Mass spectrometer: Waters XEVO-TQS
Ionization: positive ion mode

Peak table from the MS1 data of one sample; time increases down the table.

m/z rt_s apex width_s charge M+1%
147.480 573 1.8e6 10 - -
162.073 573 1.6e6 7 - -
272.674 574 2.2e6 15 - -
207.005 574 2.0e6 16 - -
130.134 574 1.8e6 7 - -
159.385 575 2.5e6 18 - -
216.541 575 2.3e6 20 - -
194.780 575 2.3e6 17 - -
88.659 575 2.0e6 29 - -
121.558 575 1.9e6 18 - -
174.298 575 1.8e6 8 - -
288.611 575 1.7e6 6 - -
88.851 575 1.7e6 7 - -
131.799 575 1.4e6 7 - -
184.027 576 1.9e6 8 - -
217.565 576 1.6e6 6 - -
120.406 576 1.5e6 10 - -
120.470 577 3.7e6 26 - -
227.166 577 2.4e6 11 - -
163.609 577 1.6e6 9 - -
206.621 578 2.2e6 9 - -
177.882 578 2.1e6 8 - -
174.234 578 2.1e6 22 - -
206.941 578 1.7e6 18 - -
161.625 578 1.6e6 17 - -
129.686 578 1.5e6 5 - -
129.942 579 2.0e6 21 - -
131.927 579 2.0e6 12 - -
278.370 579 1.9e6 13 - -
228.638 579 1.7e6 6 - -
218.333 580 2.4e6 16 - -
150.360 580 2.0e6 8 - -
132.439 580 2.0e6 13 - -
173.146 580 2.0e6 12 - -
159.769 581 2.2e6 6 - -
161.369 581 2.1e6 22 - -
192.987 581 1.8e6 10 - -
161.561 581 1.5e6 7 - -
129.814 582 2.4e6 15 - -
195.100 582 2.1e6 11 - -
147.864 582 1.9e6 13 - -
131.671 582 1.8e6 10 - -
132.119 582 1.6e6 15 - -
111.125 582 1.6e6 19 - -
163.801 583 2.1e6 16 - -
256.353 583 1.6e6 9 - -
115.029 583 1.2e6 8 - -
191.515 584 3.2e6 19 - -
176.090 584 3.0e6 20 - -
130.262 584 1.8e6 13 - -
191.451 584 1.6e6 15 - -
194.716 585 2.1e6 9 - -
89.043 585 1.9e6 6 - -
194.652 585 1.6e6 15 - -
160.153 586 2.0e6 16 - -
133.207 586 1.9e6 10 - -
238.687 586 1.5e6 10 - -
161.497 586 1.5e6 10 - -
183.963 587 2.4e6 12 - -
282.787 587 2.0e6 5 - -
121.622 588 3.4e6 37 - -
203.228 588 2.7e6 6 - -
133.271 588 2.2e6 6 - -
272.610 588 1.8e6 10 - -
178.906 588 1.6e6 7 - -
181.211 589 1.8e6 16 - -
162.009 590 2.1e6 18 - -
207.069 590 2.1e6 11 - -
194.908 590 1.9e6 10 - -
138.071 593 3.6e6 9 - -
121.558 593 1.9e6 8 - -
217.757 593 1.5e6 8 - -
216.669 594 2.2e6 11 - -
184.155 595 1.8e6 6 - -
203.164 596 1.9e6 10 - -
